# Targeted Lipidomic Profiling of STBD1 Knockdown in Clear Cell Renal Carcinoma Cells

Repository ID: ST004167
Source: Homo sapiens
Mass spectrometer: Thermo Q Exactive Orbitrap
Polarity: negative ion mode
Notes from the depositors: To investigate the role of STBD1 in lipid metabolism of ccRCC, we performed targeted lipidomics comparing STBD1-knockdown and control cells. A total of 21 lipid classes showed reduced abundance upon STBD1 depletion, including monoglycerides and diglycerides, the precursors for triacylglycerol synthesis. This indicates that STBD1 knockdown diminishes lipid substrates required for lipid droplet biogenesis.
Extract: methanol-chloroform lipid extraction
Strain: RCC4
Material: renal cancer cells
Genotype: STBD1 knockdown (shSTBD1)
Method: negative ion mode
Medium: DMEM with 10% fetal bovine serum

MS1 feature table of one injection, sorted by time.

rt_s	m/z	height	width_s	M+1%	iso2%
638	971.5914	2.9e4	13	74	-
638	285.9087	2.8e4	16	-	-
638	980.5393	2.7e4	10	-	-
638	1678.1720	2.6e4	8	86	-
638	1605.2005	2.5e4	8	-	-
638	1489.1420	2.1e4	13	-	-
638	875.6194	1.7e4	11	-	-
640	206.9723	1.4e5	29	-	-
640	738.5452	1.1e5	8	-	-
640	1164.7606	9.4e4	6	-	-
640	256.9550	7.4e4	27	-	-
640	884.5688	6.1e4	14	61	-
640	1098.5383	4.8e4	16	-	-
640	984.5624	3.8e4	13	-	-
640	1714.2162	3.7e4	10	164	-
640	1014.5729	3.7e4	18	-	-
640	952.5626	3.0e4	8	-	-
640	299.9608	2.4e4	18	-	-
641	829.6454	1.8e5	21	51	16
641	994.5982	1.2e5	18	69	-
641	836.5411	9.8e4	11	-	-
641	846.6017	9.3e4	11	40	90
641	798.6054	6.6e4	19	-	-
641	916.5775	6.3e4	14	-	-
641	917.5822	6.3e4	14	70	-
641	1030.5519	6.2e4	16	66	-
641	1756.1926	5.3e4	10	129	56
641	904.5319	4.6e4	7	-	-
641	985.5693	4.3e4	14	42	-
641	250.9813	2.5e4	24	-	-
641	1159.5095	2.4e4	13	-	-
641	225.9599	2.3e4	14	-	-
641	239.1649	2.2e4	26	-	-
643	958.5536	1.0e5	19	49	65
643	239.9028	6.8e4	21	-	-
643	1026.5408	6.0e4	14	57	65
643	225.8970	3.4e4	46	-	-
643	897.6347	2.8e4	22	-	-
643	924.6518	2.6e4	13	-	-
643	359.2077	1.8e4	21	-	-
643	231.8711	1.8e4	8	-	-
645	888.5746	1.3e5	8	47	-
645	866.6540	1.0e5	10	57	-
645	709.4582	9.5e4	6	-	-
645	1104.5571	9.4e4	16	54	-
645	361.1634	7.0e4	26	-	-
645	1062.5867	5.5e4	14	66	-
645	870.5630	5.2e4	6	-	-
645	956.5619	4.9e4	6	-	-
645	221.0244	4.3e4	100	-	-
645	1094.5286	3.2e4	14	-	-
645	1166.5256	3.0e4	13	-	-
645	306.9378	2.3e4	24	-	-
645	379.2685	2.3e4	8	-	-
645	988.5800	2.2e4	8	-	-
645	267.1967	2.2e4	10	-	-
645	229.9203	1.6e4	8	-	-
645	272.2313	1.6e4	19	-	-
646	724.5194	1.8e5	8	49	-
646	678.5291	1.6e5	6	36	-
646	564.5362	1.4e5	6	-	-
646	649.5525	9.1e4	6	-	-
646	646.4613	8.6e4	6	56	-
646	644.4625	8.4e4	6	-	-
646	699.4309	8.0e4	6	-	-
646	764.5550	4.7e4	10	-	-
646	1172.5449	4.2e4	16	-	-
646	858.7120	2.9e4	10	-	-
646	872.6011	2.8e4	6	-	-
646	1053.5548	2.6e4	13	-	-
646	309.1709	2.3e4	10	-	-
646	1130.5713	2.1e4	8	-	-
646	452.9231	2.1e4	6	-	-
646	275.8797	1.9e4	8	-	-
648	1492.9254	1.2e5	8	-	-
648	854.5143	9.0e4	8	-	-
648	681.5124	3.9e4	10	-	-
648	378.9186	3.7e4	10	-	-
648	910.6154	3.3e4	6	-	-
648	210.9492	3.2e4	24	-	-
648	306.9194	2.6e4	6	-	-
648	230.9555	1.8e4	11	-	-
649	804.6134	1.8e5	15	64	-
649	964.6940	9.3e4	6	-	-
649	767.6075	8.6e4	8	55	-
649	990.7102	8.4e4	6	-	-
649	931.6291	3.3e4	6	-	-
651	688.5282	7.6e4	8	57	-
651	888.5359	7.5e4	6	58	-
651	940.6186	7.2e4	10	-	-
651	421.2268	4.6e4	18	-	-
651	269.1550	2.2e4	11	-	-
651	289.1292	1.6e4	16	-	-
653	1534.8965	2.0e5	6	101	49
653	868.6109	2.0e5	8	68	-
653	949.5204	1.5e5	16	-	-
653	914.6028	1.3e5	6	68	-
653	754.6182	6.1e4	8	-	-
653	1381.8569	4.5e4	8	-	-
653	238.8915	4.4e4	24	-	-
653	1600.1500	4.1e4	8	87	-
653	1558.1766	3.7e4	11	-	-
653	228.1603	3.4e4	23	-	-
653	890.6295	3.1e4	8	-	-
653	1506.1453	3.0e4	11	-	-
653	994.5100	2.6e4	12	-	-
653	229.1807	2.1e4	75	-	-
654	884.6387	1.8e5	18	62	24
654	844.4806	1.3e5	8	71	-
654	942.5008	1.1e5	13	62	-
654	1580.0876	1.0e5	8	96	52
654	1532.1616	1.0e5	10	92	-
654	1289.8455	8.6e4	8	89	-
654	889.4785	7.4e4	6	51	-
654	1498.1210	6.5e4	8	99	-
654	1538.1156	6.3e4	8	87	-
654	1010.4879	4.8e4	15	59	-
654	1520.1042	4.3e4	7	93	-
654	1648.0749	4.3e4	10	111	-
654	858.5350	4.2e4	10	-	-
654	893.4891	3.5e4	10	-	-
654	281.2491	3.5e4	16	-	-
654	283.2645	3.2e4	29	-	-
654	1071.4567	2.9e4	13	-	-
654	200.9396	2.4e4	24	-	-
654	362.8753	1.9e4	11	-	-
654	219.0871	1.9e4	29	-	-
654	255.8221	1.7e4	18	-	-
656	744.4998	2.0e5	8	49	-
656	829.5327	2.0e5	11	47	11
656	626.5290	1.6e5	6	-	-
656	1516.1309	1.4e5	8	77	46
656	744.4659	9.3e4	6	-	-
656	842.5300	9.2e4	11	57	-
656	1093.7296	8.5e4	8	-	-
656	831.6621	8.3e4	11	-	-
656	828.5171	7.6e4	10	-	-
656	653.5490	7.5e4	11	40	-
656	662.5728	7.3e4	10	58	-
656	926.5222	6.6e4	13	33	-
656	807.5509	6.2e4	6	35	-
656	652.5439	5.8e4	6	-	-
656	864.5097	5.6e4	8	55	-
656	896.5106	5.2e4	18	76	-
656	1003.4698	4.6e4	13	66	-
656	344.1357	3.2e4	95	-	-
656	743.9004	2.8e4	8	-	-
656	237.1083	1.8e4	26	-	-
658	1002.7108	1.9e5	6	62	-
658	870.5022	1.5e5	15	41	39
658	740.5615	1.2e5	19	52	-
658	805.6487	1.0e5	10	-	-
658	950.5257	5.7e4	15	-	-
658	892.4860	3.6e4	13	-	-
658	935.4848	3.2e4	6	-	-
658	297.2073	1.8e4	24	-	-
659	920.6445	1.7e5	11	62	-
659	1016.5042	1.3e5	18	60	15
659	782.5326	1.0e5	11	45	-
659	806.6497	8.4e4	11	-	-
659	938.4885	7.3e4	18	52	43
659	966.6352	7.3e4	7	-	-
659	886.5797	4.1e4	7	-	-
659	1016.7257	3.8e4	11	-	-
659	863.5609	3.3e4	7	-	-
659	850.5203	2.9e4	18	-	-
661	894.6275	8.1e4	7	-	-
661	1084.4923	5.8e4	13	55	-
661	941.6239	5.0e4	5	-	-
661	690.5458	3.9e4	8	61	-
661	1006.4765	3.9e4	18	57	-
661	326.2210	3.4e4	101	-	-
661	964.4995	3.1e4	11	88	-
661	873.5026	2.9e4	7	-	-
661	1078.4744	2.6e4	16	-	-
661	988.6298	2.6e4	13	-	-
661	1074.4647	2.4e4	21	-	-
661	970.5895	2.0e4	10	-	-
661	243.9530	1.8e4	25	-	-
661	309.1711	1.6e4	7	-	-
662	1042.5212	2.6e4	23	-	-
662	1152.4803	2.4e4	10	-	-
662	995.6018	2.3e4	7	-	-
662	787.5956	2.0e4	7	-	-
662	879.5158	1.5e4	20	-	-
664	843.6613	1.6e5	8	51	-
664	906.5469	1.0e5	23	64	16
664	974.5339	5.7e4	26	58	-
664	1036.5695	5.1e4	13	58	-
664	1104.5562	3.1e4	10	-	-
664	215.8682	2.6e4	25	-	-
664	910.6153	2.6e4	16	-	-
664	952.6280	2.5e4	7	-	-
664	958.5505	2.1e4	11	-	-
664	1265.9809	1.7e4	25	-	-
664	299.2230	1.5e4	11	-	-
666	1219.8049	1.3e5	8	67	31
666	675.5599	9.0e4	6	-	-
666	857.6756	7.5e4	20	-	-
666	666.5298	6.0e4	6	-	-
666	892.6438	5.6e4	18	65	-
666	911.6553	5.3e4	21	53	-
666	822.5640	5.2e4	10	-	-
666	693.5469	3.5e4	6	-	-
666	1173.8025	3.3e4	6	66	-
666	439.8888	2.7e4	31	-	-
666	1287.7919	2.3e4	6	-	-
666	325.8625	2.1e4	8	-	-
666	1110.5082	2.0e4	8	-	-
666	979.6390	1.9e4	11	-	-
666	229.1080	1.8e4	21	-	-
666	241.9462	1.7e4	11	-	-
666	231.9174	1.6e4	18	-	-
666	275.8797	1.6e4	7	-	-
666	231.8710	1.6e4	21	-	-
667	716.5601	1.8e5	11	46	11
667	784.5465	3.6e4	15	39	-
667	890.5600	3.3e4	11	-	-
667	694.5997	3.2e4	6	-	-
667	742.5736	3.0e4	29	-	-
667	1209.7770	2.8e4	10	-	-
667	1195.9603	2.5e4	11	-	-
667	932.5634	2.4e4	11	-	-
667	925.6642	2.3e4	13	-	-
667	650.8688	2.3e4	20	-	-
667	873.5687	1.8e4	16	-	-
667	852.5345	1.8e4	10	-	-
667	946.4984	1.7e4	13	-	-
669	820.6111	6.0e4	8	41	-
669	864.5752	5.5e4	21	44	-
669	857.6119	2.6e4	18	-	-
669	1494.9388	2.4e4	6	-	-
669	867.8007	2.4e4	16	-	-
669	368.8898	2.0e4	24	-	-
669	898.5793	1.8e4	23	-	-
669	766.7083	1.8e4	26	-	-
669	376.9040	1.5e4	18	-	-
670	678.5605	2.0e5	8	50	-
670	931.6764	2.0e5	8	52	20
670	802.5743	1.8e5	8	46	-
670	919.6288	1.6e5	13	-	-
670	680.5439	1.5e5	7	38	-
670	609.5582	1.4e5	7	-	-
670	646.4788	1.1e5	7	-	-
670	648.4766	8.8e4	7	46	-
670	914.6136	5.4e4	16	59	-
670	599.5298	5.0e4	8	-	-
670	914.5520	4.6e4	16	53	-
670	724.5386	4.2e4	7	-	-
670	732.5544	4.0e4	10	-	-
670	626.5485	3.7e4	7	-	-
670	999.6633	3.7e4	7	-	-
670	1193.7883	3.6e4	7	-	-
670	982.5374	3.5e4	8	-	-
670	248.9866	3.4e4	54	-	-
670	840.7810	3.3e4	21	47	-
670	723.5373	2.3e4	8	-	-
670	940.5533	2.2e4	10	-	-
670	859.5877	1.8e4	26	-	-
670	368.2679	1.5e4	10	-	-
672	1236.7367	1.4e5	7	72	58
672	1132.7721	1.3e5	7	77	-
672	846.5640	1.1e5	15	53	-
672	705.5795	9.0e4	8	-	-
672	1382.7400	8.8e4	7	76	-
672	1536.9128	5.9e4	7	-	-
672	1304.7238	5.2e4	5	90	-
672	868.6439	3.9e4	28	-	-
672	850.8138	3.1e4	20	55	-
672	639.5773	2.5e4	8	-	-
672	1212.7089	2.1e4	7	-	-
672	1050.5279	2.1e4	8	-	-
672	396.8913	1.9e4	21	-	-
672	1365.9747	1.9e4	50	-	-
672	359.2079	1.5e4	18	-	-
674	872.6391	1.7e5	13	50	13
674	820.5494	1.5e5	8	-	-
674	884.6003	9.6e4	15	43	-
674	878.6735	6.3e4	7	-	-
674	708.6157	5.8e4	7	-	-
674	698.5875	4.6e4	7	-	-
674	956.5218	4.2e4	8	-	-
674	905.6613	3.8e4	8	-	-
674	982.5978	2.5e4	16	61	-
674	628.5450	2.4e4	10	-	-
674	964.7873	1.8e4	18	77	-
674	341.2700	1.6e4	31	-	-
675	870.6290	1.8e5	7	43	-
675	896.6429	1.3e5	7	43	16
675	1142.7342	1.3e5	7	66	52
675	894.6594	9.1e4	26	54	-
675	916.6194	8.7e4	8	-	-
675	910.6548	6.5e4	26	-	-
675	942.6347	4.8e4	8	-	-
675	952.5861	3.8e4	16	64	-
675	1106.7562	3.7e4	7	-	-
675	1210.7238	2.6e4	7	-	-
675	866.6283	2.1e4	8	-	-
675	937.6733	1.8e4	16	-	-
675	646.8571	1.8e4	12	-	-
675	499.3645	1.6e4	23	-	-
675	776.7375	1.5e4	25	-	-
677	1333.8339	7.9e4	7	-	-
677	682.6001	5.3e4	8	51	-
677	672.5714	3.3e4	7	-	-
679	940.5666	1.6e5	8	59	19
679	1008.5546	9.1e4	8	54	23
679	945.6443	7.6e4	15	69	-
679	862.5511	5.1e4	8	-	-
679	930.5376	3.4e4	8	-	-
679	1144.5291	2.9e4	8	59	-
679	1002.5329	2.8e4	10	-	-
679	934.5441	2.3e4	8	-	-
679	487.3221	2.2e4	64	-	-
679	962.6446	2.2e4	17	-	-
679	247.9828	2.1e4	29	-	-
679	371.9011	2.1e4	28	-	-
679	250.9814	1.8e4	24	-	-
679	265.8511	1.6e4	7	-	-
680	624.5579	1.5e5	8	41	-
680	614.5289	1.1e5	7	-	-
680	820.5875	7.7e4	8	40	-
680	689.5180	5.7e4	8	-	-
680	996.5745	5.5e4	12	55	-
680	1076.5415	4.0e4	8	74	-
680	221.8422	3.9e4	17	-	-
680	1204.7939	2.5e4	7	-	-
680	308.9166	2.2e4	26	-	-
680	986.5510	2.2e4	8	-	-
680	275.8797	2.2e4	8	-	-
680	656.8857	2.1e4	24	-	-
680	664.5892	1.8e4	10	-	-
680	217.8652	1.8e4	26	-	-
680	922.5703	1.8e4	10	-	-
680	279.8568	1.7e4	13	-	-
682	928.5873	1.2e5	13	64	17
682	219.8452	5.8e4	15	-	-
682	850.5710	4.3e4	12	-	-
682	1064.5614	3.5e4	10	-	-
682	918.5592	3.4e4	10	52	70
682	578.8696	2.4e4	26	-	-
682	210.9493	2.3e4	82	-	-
682	916.5687	2.2e4	12	-	-
682	306.9379	2.1e4	26	-	-
682	325.8625	1.8e4	10	-	-
682	328.1688	1.6e4	18	-	-
682	430.9273	1.5e4	10	-	-
684	780.5924	2.1e5	10	48	23
684	908.6451	1.6e5	7	64	-
684	612.5577	9.4e4	7	-	-
684	857.6439	8.2e4	8	-	-
684	876.5843	5.6e4	11	58	46
684	941.6733	5.0e4	7	-	-
684	848.5790	3.5e4	8	-	-
684	1090.5767	2.9e4	15	-	-
684	894.5458	2.4e4	15	-	-
684	1158.5642	2.0e4	7	-	-
684	504.8652	1.8e4	23	-	-
684	317.9516	1.5e4	21	-	-
685	770.5323	1.9e5	8	40	12
685	862.6548	1.8e5	8	48	38
685	954.6002	1.2e5	18	46	-
685	838.5190	7.8e4	8	55	-
685	256.9551	7.3e4	122	-	-
685	808.6017	7.2e4	21	66	-
685	1022.5903	6.8e4	11	53	-
685	906.5057	3.8e4	8	-	-
685	944.5724	3.5e4	16	69	69
685	829.6062	3.2e4	10	-	-
685	889.6748	2.8e4	8	-	-
685	1012.5600	2.8e4	24	-	-
685	229.9203	2.2e4	26	-	-
687	784.5868	1.9e5	10	54	17
687	846.6710	1.9e5	8	47	-
687	826.5611	5.0e4	11	48	-
687	852.5739	4.8e4	11	57	-
687	914.6578	3.1e4	7	-	-
687	962.6861	2.4e4	27	-	-
687	1016.5772	1.7e4	13	-	-
687	289.1296	1.5e4	24	-	-
689	1074.6834	1.6e5	8	67	61
689	676.5887	1.3e5	7	61	-
689	1220.6877	9.6e4	8	73	-
689	836.6401	9.3e4	5	-	-
689	666.5604	8.6e4	7	41	-
689	822.5640	8.5e4	21	42	-
689	1210.6595	3.8e4	7	-	-
689	838.6369	3.7e4	8	-	-
689	933.6907	3.7e4	7	-	-
689	201.9404	3.5e4	33	-	-
689	693.5789	3.5e4	5	-	-
689	942.5800	3.5e4	10	-	-
689	871.6632	3.5e4	7	-	-
689	790.5627	3.2e4	10	61	-
689	387.2392	2.9e4	23	-	-
689	828.4881	2.8e4	10	-	-
689	1058.4678	2.7e4	11	-	-
689	267.1967	2.6e4	27	-	-
689	206.9421	2.2e4	31	-	-
689	1130.4674	2.2e4	10	-	-
